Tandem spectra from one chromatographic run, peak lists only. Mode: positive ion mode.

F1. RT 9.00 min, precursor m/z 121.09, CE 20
77.04 (23%)
91.06 (33%)
93.07 (15%)
95.05 (13%)
102.05 (5%)
103.06 (100%)
104.06 (10%)
105.05 (34%)
121.09 (10%)

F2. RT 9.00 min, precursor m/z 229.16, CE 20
70.07 (29%)
116.08 (100%)

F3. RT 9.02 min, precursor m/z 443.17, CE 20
116.08 (100%)
117.08 (6%)

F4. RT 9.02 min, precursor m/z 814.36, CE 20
116.08 (100%)
117.08 (5%)

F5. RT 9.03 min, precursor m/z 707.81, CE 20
116.08 (8%)
120.09 (47%)
177.09 (72%)
184.08 (39%)
324.16 (22%)
382.18 (10%)
611.26 (8%)
654.28 (13%)
654.78 (12%)
698.80 (100%)
699.30 (58%)
699.80 (29%)
700.30 (9%)
704.59 (16%)
705.59 (19%)

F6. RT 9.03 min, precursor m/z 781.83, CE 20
116.08 (8%)
120.09 (7%)
166.09 (25%)
184.08 (100%)
698.80 (10%)
699.29 (9%)

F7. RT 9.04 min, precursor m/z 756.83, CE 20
116.08 (84%)
184.08 (100%)
756.57 (5%)

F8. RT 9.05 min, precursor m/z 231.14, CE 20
70.07 (28%)
116.08 (100%)
117.08 (5%)

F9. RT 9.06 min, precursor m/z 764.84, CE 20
116.08 (100%)
117.08 (5%)
184.08 (4%)
762.61 (5%)

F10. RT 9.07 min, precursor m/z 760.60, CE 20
116.08 (54%)
184.08 (100%)
185.08 (6%)
758.58 (96%)
760.59 (51%)

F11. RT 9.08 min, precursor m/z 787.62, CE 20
120.09 (8%)
166.09 (38%)
167.10 (5%)
177.09 (8%)
184.08 (100%)
185.08 (6%)
292.11 (5%)
698.80 (13%)
699.30 (13%)
781.34 (5%)
784.60 (21%)
785.60 (35%)
785.66 (5%)
787.61 (54%)

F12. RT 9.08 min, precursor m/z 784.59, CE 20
120.09 (6%)
166.09 (13%)
184.08 (100%)
185.08 (7%)
699.29 (4%)
782.58 (31%)
784.59 (58%)

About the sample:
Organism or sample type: Homo sapiens
Mass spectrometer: Bruker Impact II QqTOF
Study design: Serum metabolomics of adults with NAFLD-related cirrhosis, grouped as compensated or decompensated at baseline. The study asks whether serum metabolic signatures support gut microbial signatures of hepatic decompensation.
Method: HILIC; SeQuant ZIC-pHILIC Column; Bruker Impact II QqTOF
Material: serum
Clinical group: decompensated NAFLD-related cirrhosis
This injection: chromatography: HILIC; SeQuant ZIC-pHILIC Column
Dataset: Cirrhosis-related metabolomics study
Accession: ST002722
